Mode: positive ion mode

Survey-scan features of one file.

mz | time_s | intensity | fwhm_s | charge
541.537 | 1044 | 3.3e1 | 7 | -
521.481 | 1044 | 2.9e1 | 7 | -
585.496 | 1044 | 2.7e1 | 6 | -
544.487 | 1044 | 2.4e1 | 9 | -
480.446 | 1044 | 2.3e1 | 4 | -
514.539 | 1044 | 2.2e1 | 4 | -
765.723 | 1044 | 2.0e1 | 6 | -
677.646 | 1044 | 6.7e1 | 6 | -
563.527 | 1044 | 6.0e1 | 6 | -
720.712 | 1044 | 4.8e1 | 6 | -
724.685 | 1044 | 4.8e1 | 8 | 1
510.497 | 1044 | 4.7e1 | 10 | -
712.660 | 1044 | 3.5e1 | 3 | -
715.682 | 1044 | 3.4e1 | 6 | -
508.486 | 1044 | 3.0e1 | 4 | -
533.478 | 1044 | 2.5e1 | 4 | -
616.557 | 1045 | 8.3e1 | 3 | -
567.562 | 1045 | 4.8e1 | 16 | -
326.340 | 1045 | 4.6e1 | 3 | -
597.602 | 1045 | 3.5e1 | 4 | -
103.957 | 1045 | 2.2e1 | 6 | -
596.607 | 1045 | 8.2e1 | 7 | -
677.671 | 1045 | 5.6e1 | 6 | -
553.541 | 1045 | 5.4e1 | 13 | -
802.778 | 1045 | 4.3e1 | 3 | -
723.682 | 1045 | 3.2e1 | 4 | -
558.497 | 1045 | 2.4e1 | 7 | -
466.426 | 1045 | 2.1e1 | 6 | -
495.465 | 1045 | 1.8e1 | 4 | -
610.609 | 1046 | 8.5e1 | 4 | -
704.683 | 1046 | 6.2e1 | 3 | -
698.645 | 1046 | 5.1e1 | 7 | -
765.443 | 1046 | 5.0e1 | 3 | -
651.653 | 1046 | 4.9e1 | 5 | -
655.597 | 1046 | 4.6e1 | 6 | -
700.643 | 1046 | 4.5e1 | 3 | -
1221.717 | 1046 | 4.4e1 | 7 | -
933.498 | 1046 | 4.2e1 | 3 | -
625.645 | 1046 | 4.1e1 | 5 | -
559.489 | 1046 | 3.2e1 | 4 | -
959.560 | 1046 | 2.6e1 | 6 | 1
793.430 | 1046 | 8.7e1 | 4 | 1
773.470 | 1046 | 8.3e1 | 3 | -
833.465 | 1046 | 7.4e1 | 3 | 1
661.636 | 1046 | 7.3e1 | 16 | -
562.528 | 1046 | 7.1e1 | 36 | -
536.513 | 1046 | 6.3e1 | 29 | -
656.610 | 1046 | 6.2e1 | 6 | -
577.548 | 1046 | 5.0e1 | 3 | -
820.582 | 1046 | 4.1e1 | 3 | -
719.709 | 1046 | 2.8e1 | 5 | -
900.627 | 1046 | 2.1e1 | 3 | -
582.590 | 1047 | 8.6e1 | 13 | -
550.533 | 1047 | 7.4e1 | 18 | -
814.493 | 1047 | 5.6e1 | 3 | -
1221.740 | 1047 | 4.6e1 | 5 | -
796.719 | 1047 | 2.7e1 | 3 | -
886.644 | 1047 | 2.3e1 | 4 | -
705.386 | 1047 | 2.2e1 | 3 | -
259.152 | 1047 | 1.9e1 | 7 | -
621.608 | 1047 | 8.0e1 | 30 | -
623.614 | 1047 | 7.4e1 | 13 | -
602.557 | 1047 | 7.0e1 | 6 | -
540.543 | 1047 | 6.7e1 | 25 | -
556.569 | 1047 | 4.6e1 | 14 | -
746.717 | 1047 | 4.6e1 | 6 | -
572.504 | 1047 | 4.4e1 | 12 | -
731.690 | 1047 | 3.4e1 | 4 | -
492.453 | 1047 | 2.3e1 | 7 | -
690.676 | 1048 | 7.1e1 | 4 | -
588.542 | 1048 | 6.6e1 | 21 | -
669.609 | 1048 | 4.5e1 | 6 | -
611.619 | 1048 | 4.4e1 | 7 | -
711.659 | 1048 | 3.7e1 | 4 | -
498.496 | 1048 | 3.1e1 | 10 | -
519.458 | 1048 | 2.5e1 | 6 | -
729.688 | 1048 | 2.5e1 | 4 | -
544.480 | 1048 | 2.3e1 | 5 | -
538.530 | 1048 | 8.0e1 | 14 | -
652.658 | 1048 | 8.0e1 | 12 | -
605.573 | 1048 | 6.9e1 | 22 | -
338.341 | 1048 | 6.6e1 | 13 | -
619.581 | 1048 | 6.3e1 | 6 | -
688.670 | 1048 | 6.1e1 | 6 | -
732.710 | 1048 | 5.0e1 | 5 | -
689.667 | 1048 | 4.5e1 | 6 | -
748.735 | 1048 | 3.6e1 | 4 | -
496.474 | 1048 | 3.5e1 | 4 | -
740.683 | 1048 | 3.3e1 | 9 | -
528.553 | 1048 | 2.8e1 | 3 | -
702.858 | 1048 | 2.6e1 | 2 | -
959.588 | 1048 | 2.4e1 | 6 | -
102.092 | 1048 | 2.0e1 | 11 | -
509.474 | 1048 | 1.9e1 | 5 | -
568.576 | 1049 | 8.5e1 | 13 | -
595.592 | 1049 | 8.1e1 | 29 | -
616.561 | 1049 | 8.0e1 | 7 | -
644.600 | 1049 | 7.2e1 | 3 | -
441.301 | 1049 | 6.9e1 | 12 | -
631.584 | 1049 | 6.5e1 | 10 | -
702.671 | 1049 | 6.2e1 | 4 | -
577.538 | 1049 | 5.4e1 | 5 | -
716.682 | 1049 | 4.7e1 | 4 | -
684.623 | 1049 | 4.4e1 | 2 | -
542.567 | 1049 | 3.0e1 | 5 | -
482.467 | 1049 | 2.3e1 | 7 | -
505.439 | 1049 | 2.1e1 | 4 | -
430.914 | 1049 | 5.9e1 | 25 | -
736.709 | 1049 | 5.0e1 | 10 | -
689.656 | 1049 | 4.8e1 | 12 | -
600.551 | 1049 | 4.5e1 | 7 | -
712.664 | 1049 | 3.9e1 | 3 | -
556.579 | 1049 | 3.8e1 | 4 | -
512.517 | 1049 | 3.5e1 | 13 | -
507.464 | 1049 | 2.1e1 | 5 | -
557.479 | 1049 | 1.8e1 | 5 | -
630.584 | 1050 | 7.6e1 | 18 | -
628.572 | 1050 | 5.9e1 | 30 | -
600.538 | 1050 | 5.6e1 | 18 | -
687.649 | 1050 | 4.2e1 | 6 | -
699.643 | 1050 | 3.9e1 | 7 | -
750.745 | 1050 | 3.8e1 | 4 | -
599.539 | 1050 | 3.7e1 | 4 | -
518.457 | 1050 | 2.3e1 | 4 | -
642.586 | 1050 | 5.4e1 | 18 | -
677.662 | 1050 | 4.9e1 | 14 | -
413.262 | 1050 | 4.3e1 | 9 | -
584.613 | 1050 | 4.0e1 | 4 | -
215.124 | 1050 | 3.1e1 | 8 | -
634.872 | 1050 | 2.5e1 | 6 | -
569.471 | 1050 | 2.4e1 | 5 | -
682.638 | 1051 | 5.5e1 | 3 | -
589.543 | 1051 | 5.5e1 | 9 | -
574.525 | 1051 | 5.0e1 | 5 | -
701.650 | 1051 | 4.9e1 | 6 | -
273.163 | 1051 | 4.5e1 | 4 | -
665.668 | 1051 | 4.5e1 | 9 | -
541.545 | 1051 | 3.3e1 | 13 | -
401.939 | 1051 | 3.2e1 | 5 | -
443.319 | 1051 | 3.2e1 | 5 | -
545.475 | 1051 | 3.2e1 | 7 | -
766.710 | 1051 | 3.0e1 | 6 | -
494.464 | 1051 | 2.6e1 | 10 | -
521.475 | 1051 | 2.2e1 | 3 | -
514.533 | 1051 | 2.2e1 | 4 | -
551.532 | 1051 | 4.6e1 | 16 | -
762.722 | 1051 | 3.9e1 | 5 | -
570.594 | 1051 | 3.2e1 | 10 | -
605.902 | 1051 | 2.9e1 | 7 | -
692.680 | 1052 | 8.1e1 | 9 | -
674.651 | 1052 | 7.1e1 | 5 | -
619.592 | 1052 | 6.6e1 | 16 | -
579.558 | 1052 | 5.5e1 | 16 | -
563.530 | 1052 | 4.7e1 | 14 | -
546.500 | 1052 | 4.6e1 | 11 | -
547.492 | 1052 | 2.9e1 | 7 | -
506.455 | 1052 | 2.7e1 | 6 | -
419.310 | 1052 | 2.7e1 | 4 | -
552.544 | 1052 | 8.5e1 | 4 | 1
644.600 | 1052 | 8.2e1 | 16 | -
706.700 | 1052 | 5.4e1 | 5 | -
675.644 | 1052 | 5.1e1 | 11 | -
735.702 | 1052 | 3.7e1 | 5 | -
217.103 | 1052 | 2.0e1 | 13 | -
660.640 | 1053 | 7.8e1 | 3 | -
605.565 | 1053 | 7.7e1 | 7 | -
718.686 | 1053 | 7.0e1 | 6 | -
593.580 | 1053 | 6.4e1 | 3 | -
609.598 | 1053 | 6.4e1 | 8 | -
591.553 | 1053 | 5.5e1 | 13 | -
625.642 | 1053 | 4.8e1 | 6 | -
522.496 | 1053 | 4.4e1 | 18 | -
600.537 | 1053 | 4.3e1 | 5 | -
546.488 | 1053 | 4.2e1 | 11 | -
611.628 | 1053 | 3.8e1 | 8 | -
215.127 | 1053 | 3.2e1 | 5 | -
722.913 | 1053 | 2.1e1 | 4 | -
704.679 | 1053 | 6.9e1 | 5 | -
649.638 | 1053 | 6.6e1 | 12 | -
647.622 | 1053 | 6.5e1 | 13 | -
714.676 | 1053 | 5.3e1 | 5 | -
656.591 | 1053 | 4.6e1 | 5 | -
641.586 | 1053 | 3.9e1 | 5 | -
738.691 | 1053 | 3.8e1 | 6 | -
535.487 | 1053 | 3.6e1 | 10 | -
573.505 | 1053 | 3.5e1 | 10 | -
758.720 | 1053 | 3.4e1 | 4 | -
421.333 | 1053 | 3.0e1 | 8 | -
773.783 | 1053 | 2.2e1 | 6 | -
1221.766 | 1053 | 2.2e1 | 3 | -
582.592 | 1054 | 7.4e1 | 6 | -
574.533 | 1054 | 5.4e1 | 8 | -
732.697 | 1054 | 4.9e1 | 5 | -
679.672 | 1054 | 4.5e1 | 3 | -
577.548 | 1054 | 4.3e1 | 3 | -
561.504 | 1054 | 3.6e1 | 8 | -
508.477 | 1054 | 3.2e1 | 8 | -
717.702 | 1054 | 2.7e1 | 3 | -
186.148 | 1054 | 2.5e1 | 4 | -
576.551 | 1054 | 6.5e1 | 6 | -
633.605 | 1054 | 6.5e1 | 17 | -
560.516 | 1054 | 4.9e1 | 7 | -
182.192 | 1054 | 3.8e1 | 5 | -
509.482 | 1054 | 2.1e1 | 4 | -
549.512 | 1055 | 3.7e1 | 11 | -
229.143 | 1055 | 3.2e1 | 6 | -
667.693 | 1055 | 2.8e1 | 5 | -
652.648 | 1055 | 6.9e1 | 4 | -
672.626 | 1055 | 6.1e1 | 10 | -
720.684 | 1055 | 5.6e1 | 7 | -
609.615 | 1055 | 5.3e1 | 3 | -
128.143 | 1055 | 5.2e1 | 3 | -
615.553 | 1055 | 4.6e1 | 11 | -
710.671 | 1056 | 5.7e1 | 15 | -
661.625 | 1056 | 5.7e1 | 6 | -
684.633 | 1056 | 5.1e1 | 14 | -
643.586 | 1056 | 5.0e1 | 10 | -
172.188 | 1056 | 4.7e1 | 2 | -
534.502 | 1056 | 4.2e1 | 5 | -
613.543 | 1056 | 3.8e1 | 4 | -
530.472 | 1056 | 2.0e1 | 4 | -
143.153 | 1056 | 1.9e1 | 3 | -
610.625 | 1056 | 8.2e1 | 7 | -
102.128 | 1056 | 5.7e1 | 7 | -
129.988 | 1056 | 5.3e1 | 21 | -
105.955 | 1056 | 4.8e1 | 5 | -
766.716 | 1056 | 3.2e1 | 4 | -
326.877 | 1056 | 2.7e1 | 12 | -
754.703 | 1056 | 2.5e1 | 4 | -
663.653 | 1057 | 5.1e1 | 2 | -
629.570 | 1057 | 4.2e1 | 9 | -
712.649 | 1057 | 3.9e1 | 7 | -
903.727 | 1057 | 2.9e1 | 3 | -
760.731 | 1057 | 4.5e1 | 4 | -
215.122 | 1057 | 3.0e1 | 6 | -
510.501 | 1057 | 2.7e1 | 4 | -
145.988 | 1057 | 2.3e1 | 5 | -
273.167 | 1058 | 4.5e1 | 6 | -
764.731 | 1058 | 3.1e1 | 4 | -
573.492 | 1058 | 2.8e1 | 6 | -
977.776 | 1058 | 2.8e1 | 5 | -
841.806 | 1058 | 2.7e1 | 5 | -
508.487 | 1058 | 2.0e1 | 8 | -
401.938 | 1058 | 6.1e1 | 12 | -
585.506 | 1058 | 2.6e1 | 6 | -
294.943 | 1058 | 2.3e1 | 6 | -
877.852 | 1059 | 5.4e1 | 2 | -
548.506 | 1059 | 3.9e1 | 5 | -
560.507 | 1059 | 3.6e1 | 2 | -
752.722 | 1059 | 3.6e1 | 7 | -
679.681 | 1059 | 3.4e1 | 5 | -
1149.784 | 1059 | 3.3e1 | 7 | -
762.740 | 1059 | 3.2e1 | 4 | -
462.855 | 1059 | 2.2e1 | 5 | -
537.915 | 1059 | 5.1e1 | 11 | -
774.732 | 1059 | 4.7e1 | 5 | -
736.695 | 1059 | 4.2e1 | 5 | -
530.845 | 1059 | 3.4e1 | 6 | -
1414.694 | 1059 | 2.1e1 | 4 | -
678.665 | 1060 | 7.3e1 | 8 | -
1006.751 | 1060 | 5.8e1 | 3 | -
611.618 | 1060 | 3.9e1 | 6 | -
737.696 | 1060 | 3.4e1 | 4 | -
726.672 | 1060 | 3.3e1 | 6 | -
1045.766 | 1060 | 3.1e1 | 3 | -
735.774 | 1060 | 2.5e1 | 4 | -
975.799 | 1060 | 2.3e1 | 7 | -
1023.639 | 1060 | 1.9e1 | 4 | -
1453.691 | 1060 | 1.9e1 | 8 | -
870.775 | 1060 | 6.6e1 | 10 | -
1021.644 | 1060 | 5.8e1 | 11 | -
1178.772 | 1060 | 5.8e1 | 9 | -
537.905 | 1060 | 5.1e1 | 5 | -
655.597 | 1060 | 4.4e1 | 11 | -
687.648 | 1060 | 4.1e1 | 7 | -
615.560 | 1060 | 4.1e1 | 3 | -
1217.773 | 1060 | 3.3e1 | 11 | -
1143.729 | 1060 | 2.2e1 | 6 | -
1246.761 | 1061 | 5.9e1 | 8 | -
1081.812 | 1061 | 4.5e1 | 10 | -
575.527 | 1061 | 4.2e1 | 19 | -
1278.689 | 1061 | 3.8e1 | 7 | -
1382.738 | 1061 | 3.5e1 | 9 | -
854.803 | 1061 | 2.1e1 | 4 | -
948.783 | 1061 | 2.0e1 | 5 | -
802.784 | 1061 | 7.2e1 | 12 | -
741.873 | 1061 | 6.7e1 | 9 | -
809.861 | 1061 | 6.6e1 | 10 | -
659.619 | 1061 | 5.8e1 | 12 | -
673.886 | 1061 | 5.7e1 | 10 | -
631.590 | 1061 | 5.3e1 | 8 | -
666.807 | 1061 | 4.6e1 | 6 | -
1221.747 | 1061 | 4.6e1 | 9 | 1
1013.822 | 1061 | 4.4e1 | 8 | -
1450.721 | 1061 | 3.2e1 | 3 | -
1353.767 | 1061 | 2.4e1 | 4 | -
469.924 | 1062 | 8.2e1 | 10 | -
588.532 | 1062 | 5.7e1 | 4 | -
724.695 | 1062 | 5.6e1 | 5 | -
722.672 | 1062 | 5.1e1 | 8 | -
730.679 | 1062 | 4.6e1 | 5 | -
709.669 | 1062 | 3.7e1 | 6 | -
703.857 | 1062 | 2.9e1 | 6 | -
498.497 | 1062 | 2.8e1 | 8 | -
1654.674 | 1062 | 2.2e1 | 5 | -
1179.781 | 1062 | 1.9e1 | 6 | -
582.584 | 1062 | 7.1e1 | 4 | -
536.515 | 1062 | 5.4e1 | 14 | -
577.540 | 1062 | 4.7e1 | 10 | -
1142.738 | 1062 | 4.6e1 | 8 | -
548.514 | 1062 | 3.9e1 | 4 | -
526.518 | 1062 | 3.6e1 | 8 | -
725.676 | 1062 | 2.8e1 | 3 | -
650.852 | 1062 | 2.4e1 | 4 | -
660.628 | 1063 | 8.5e1 | 14 | -
1110.799 | 1063 | 7.0e1 | 3 | -
616.571 | 1063 | 6.3e1 | 6 | -
877.843 | 1063 | 6.0e1 | 6 | -
651.655 | 1063 | 5.1e1 | 6 | -
1006.741 | 1063 | 5.1e1 | 5 | -
697.647 | 1063 | 4.5e1 | 5 | -
601.547 | 1063 | 3.6e1 | 4 | -
1285.770 | 1063 | 2.9e1 | 7 | -
1106.692 | 1063 | 2.2e1 | 8 | -
686.638 | 1063 | 6.3e1 | 12 | -
1314.755 | 1063 | 5.0e1 | 3 | -
673.626 | 1063 | 4.9e1 | 5 | -
945.826 | 1063 | 4.9e1 | 7 | -
938.752 | 1063 | 4.6e1 | 5 | -
1346.698 | 1063 | 2.8e1 | 8 | -
803.787 | 1063 | 2.3e1 | 7 | -
506.459 | 1063 | 2.2e1 | 8 | -
644.899 | 1063 | 2.0e1 | 3 | -
1385.700 | 1063 | 2.0e1 | 3 | -
505.446 | 1063 | 1.9e1 | 7 | -
590.559 | 1064 | 8.0e1 | 8 | -
690.669 | 1064 | 7.6e1 | 6 | -
635.613 | 1064 | 7.0e1 | 10 | -
621.606 | 1064 | 7.0e1 | 6 | -
656.602 | 1064 | 5.4e1 | 4 | -
746.723 | 1064 | 5.4e1 | 6 | -
716.680 | 1064 | 5.2e1 | 10 | -
586.522 | 1064 | 4.1e1 | 5 | -
613.537 | 1064 | 4.0e1 | 3 | -
728.689 | 1064 | 3.9e1 | 5 | -
553.545 | 1064 | 3.7e1 | 4 | -
822.505 | 1064 | 3.5e1 | 5 | -
584.603 | 1064 | 3.1e1 | 6 | -
727.671 | 1064 | 2.7e1 | 11 | -
571.490 | 1064 | 2.7e1 | 5 | -
531.456 | 1064 | 2.3e1 | 4 | -
1016.776 | 1064 | 2.1e1 | 4 | -
503.423 | 1064 | 2.1e1 | 3 | -
1126.758 | 1064 | 2.0e1 | 5 | -
624.636 | 1064 | 7.2e1 | 6 | -
652.654 | 1064 | 7.1e1 | 3 | -
680.657 | 1064 | 6.9e1 | 4 | -
582.591 | 1064 | 6.9e1 | 5 | -
554.559 | 1064 | 6.7e1 | 14 | -
540.541 | 1064 | 5.6e1 | 9 | -
601.535 | 1064 | 5.2e1 | 6 | -
611.520 | 1064 | 3.1e1 | 17 | -
304.972 | 1064 | 2.4e1 | 4 | -
1518.673 | 1064 | 2.2e1 | 4 | -
649.635 | 1065 | 7.0e1 | 6 | -
658.621 | 1065 | 6.4e1 | 6 | -
702.671 | 1065 | 6.4e1 | 5 | -
661.631 | 1065 | 6.0e1 | 7 | -
698.634 | 1065 | 5.3e1 | 6 | -
653.652 | 1065 | 5.2e1 | 5 | -
628.568 | 1065 | 4.9e1 | 9 | -
643.584 | 1065 | 4.6e1 | 7 | -
599.527 | 1065 | 4.4e1 | 7 | -
724.680 | 1065 | 4.3e1 | 4 | -
539.532 | 1065 | 3.3e1 | 6 | -
512.505 | 1065 | 3.1e1 | 6 | -
523.504 | 1065 | 2.4e1 | 5 | -
509.485 | 1065 | 2.2e1 | 4 | -
576.544 | 1066 | 7.2e1 | 14 | -
568.576 | 1066 | 7.0e1 | 9 | -
619.580 | 1066 | 6.5e1 | 5 | -
563.522 | 1066 | 5.6e1 | 6 | -
588.541 | 1066 | 5.2e1 | 5 | -
938.767 | 1066 | 4.6e1 | 3 | -
510.496 | 1066 | 4.5e1 | 8 | -
589.537 | 1066 | 4.4e1 | 3 | -
685.634 | 1066 | 4.3e1 | 20 | -
546.499 | 1066 | 4.1e1 | 4 | -
1074.726 | 1066 | 4.1e1 | 3 | -
639.662 | 1066 | 3.7e1 | 5 | -
521.480 | 1066 | 2.8e1 | 4 | -
519.465 | 1066 | 2.2e1 | 7 | -
492.448 | 1066 | 2.2e1 | 6 | -
678.671 | 1066 | 8.2e1 | 4 | -
564.540 | 1066 | 7.2e1 | 9 | -
645.604 | 1066 | 7.1e1 | 24 | -
550.532 | 1066 | 6.1e1 | 8 | -
670.615 | 1066 | 6.1e1 | 5 | -
605.901 | 1066 | 6.0e1 | 10 | -
538.530 | 1066 | 5.5e1 | 10 | -
